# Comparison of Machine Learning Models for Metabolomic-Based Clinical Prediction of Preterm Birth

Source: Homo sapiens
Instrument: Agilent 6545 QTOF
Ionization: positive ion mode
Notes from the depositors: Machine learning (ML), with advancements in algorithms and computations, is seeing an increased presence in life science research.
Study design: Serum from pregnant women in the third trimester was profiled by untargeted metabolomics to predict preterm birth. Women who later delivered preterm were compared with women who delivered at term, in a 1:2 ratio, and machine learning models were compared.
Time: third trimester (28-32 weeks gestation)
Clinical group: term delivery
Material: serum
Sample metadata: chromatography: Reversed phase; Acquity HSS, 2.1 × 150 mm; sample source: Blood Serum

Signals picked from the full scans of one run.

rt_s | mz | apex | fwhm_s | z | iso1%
225 | 133.538 | 9.6e2 | 3 | - | -
225 | 243.054 | 8.4e2 | 4 | - | -
225 | 102.032 | 6.1e2 | 4 | - | -
225 | 335.101 | 5.6e2 | 5 | - | -
225 | 271.052 | 4.4e2 | 3 | - | -
225 | 142.544 | 7.2e2 | 6 | - | -
225 | 168.055 | 5.0e2 | 5 | - | -
225 | 653.362 | 3.1e3 | 3 | - | -
225 | 365.176 | 6.8e2 | 6 | - | -
225 | 333.177 | 6.4e2 | 7 | - | -
225 | 284.184 | 6.2e2 | 4 | - | -
226 | 249.157 | 2.0e3 | 3 | - | -
226 | 252.134 | 1.6e3 | 3 | - | -
226 | 352.222 | 1.3e3 | 4 | - | -
227 | 330.178 | 2.4e3 | 3 | 1 | 16
227 | 239.138 | 1.2e3 | 3 | - | -
227 | 159.112 | 9.7e2 | 3 | - | -
227 | 445.242 | 5.2e2 | 5 | - | -
227 | 499.251 | 4.5e2 | 9 | - | -
227 | 245.099 | 1.7e3 | 4 | - | -
227 | 446.226 | 9.5e2 | 13 | - | -
227 | 152.107 | 5.2e2 | 6 | - | -
227 | 659.447 | 4.8e2 | 5 | - | -
227 | 424.243 | 4.4e2 | 5 | - | -
227 | 122.054 | 9.2e2 | 9 | - | -
227 | 211.143 | 4.4e2 | 3 | - | -
227 | 492.266 | 4.4e2 | 10 | - | -
228 | 185.079 | 2.6e3 | 4 | - | -
228 | 101.949 | 6.1e2 | 70 | - | -
228 | 449.243 | 5.0e2 | 21 | - | -
228 | 388.183 | 1.1e3 | 5 | - | -
228 | 318.178 | 4.5e2 | 3 | - | -
228 | 226.111 | 7.5e2 | 14 | - | -
228 | 236.090 | 4.6e2 | 4 | - | -
229 | 168.100 | 1.5e3 | 4 | - | -
229 | 556.309 | 1.3e3 | 8 | - | -
229 | 125.107 | 1.3e3 | 4 | - | -
229 | 193.084 | 8.0e2 | 6 | - | -
229 | 293.099 | 7.2e2 | 6 | - | -
229 | 379.185 | 7.2e2 | 3 | - | -
229 | 267.120 | 6.0e2 | 6 | - | -
229 | 520.262 | 5.9e2 | 7 | - | -
229 | 259.115 | 5.7e2 | 11 | - | -
229 | 171.113 | 2.9e3 | 4 | - | -
229 | 221.078 | 2.8e3 | 4 | - | -
229 | 144.102 | 1.8e3 | 3 | - | -
229 | 432.209 | 1.3e3 | 3 | - | -
229 | 344.157 | 1.0e3 | 3 | - | -
229 | 205.084 | 8.2e2 | 3 | - | -
229 | 408.248 | 7.3e2 | 11 | - | -
229 | 195.063 | 6.9e2 | 4 | - | -
229 | 156.102 | 5.9e2 | 4 | - | -
229 | 547.299 | 4.5e2 | 12 | - | -
230 | 178.084 | 3.0e3 | 3 | - | -
230 | 102.091 | 3.0e3 | 3 | - | -
230 | 158.154 | 1.9e3 | 3 | - | -
230 | 453.245 | 8.1e2 | 3 | 2 | 51
230 | 410.227 | 7.6e2 | 3 | - | -
230 | 283.115 | 6.4e2 | 6 | - | -
230 | 139.075 | 5.2e2 | 5 | - | -
230 | 546.296 | 2.4e3 | 10 | - | -
230 | 174.058 | 9.0e2 | 4 | - | -
230 | 197.128 | 7.9e2 | 3 | - | -
230 | 123.116 | 7.0e2 | 6 | - | -
230 | 272.126 | 5.9e2 | 12 | - | -
230 | 142.032 | 5.7e2 | 3 | - | -
230 | 197.078 | 2.6e3 | 7 | - | -
230 | 243.120 | 2.0e3 | 4 | - | -
230 | 295.129 | 1.1e3 | 4 | - | -
230 | 269.099 | 5.9e2 | 16 | - | -
230 | 177.052 | 5.7e2 | 3 | - | -
230 | 240.121 | 5.5e2 | 4 | - | -
230 | 248.127 | 4.8e2 | 3 | - | -
231 | 505.301 | 2.9e3 | 11 | - | -
231 | 294.132 | 1.1e3 | 5 | - | -
231 | 169.133 | 9.0e2 | 3 | - | -
231 | 360.188 | 5.8e2 | 20 | - | -
231 | 269.126 | 2.8e3 | 3 | 1 | 23
231 | 291.132 | 8.6e2 | 3 | - | -
231 | 182.035 | 8.5e2 | 5 | - | -
231 | 160.052 | 7.4e2 | 4 | - | -
231 | 188.070 | 1.3e3 | 3 | - | -
231 | 361.172 | 8.8e2 | 3 | - | -
232 | 529.293 | 2.5e3 | 17 | - | -
232 | 243.083 | 7.8e2 | 6 | - | -
232 | 557.304 | 6.1e2 | 6 | - | -
232 | 575.303 | 4.9e2 | 12 | - | -
232 | 225.073 | 1.9e3 | 3 | - | -
232 | 168.019 | 5.2e2 | 3 | - | -
232 | 461.274 | 4.9e2 | 17 | - | -
232 | 281.134 | 4.9e2 | 19 | - | -
232 | 524.283 | 1.7e3 | 3 | 1 | 25
232 | 295.078 | 5.0e2 | 5 | - | -
233 | 284.185 | 4.9e2 | 7 | - | -
233 | 299.146 | 1.2e3 | 5 | - | -
233 | 193.047 | 1.3e3 | 4 | - | -
233 | 506.304 | 7.0e2 | 12 | - | -
233 | 171.065 | 5.6e2 | 5 | - | -
234 | 224.163 | 1.4e3 | 3 | - | -
234 | 96.960 | 4.5e2 | 24 | - | -
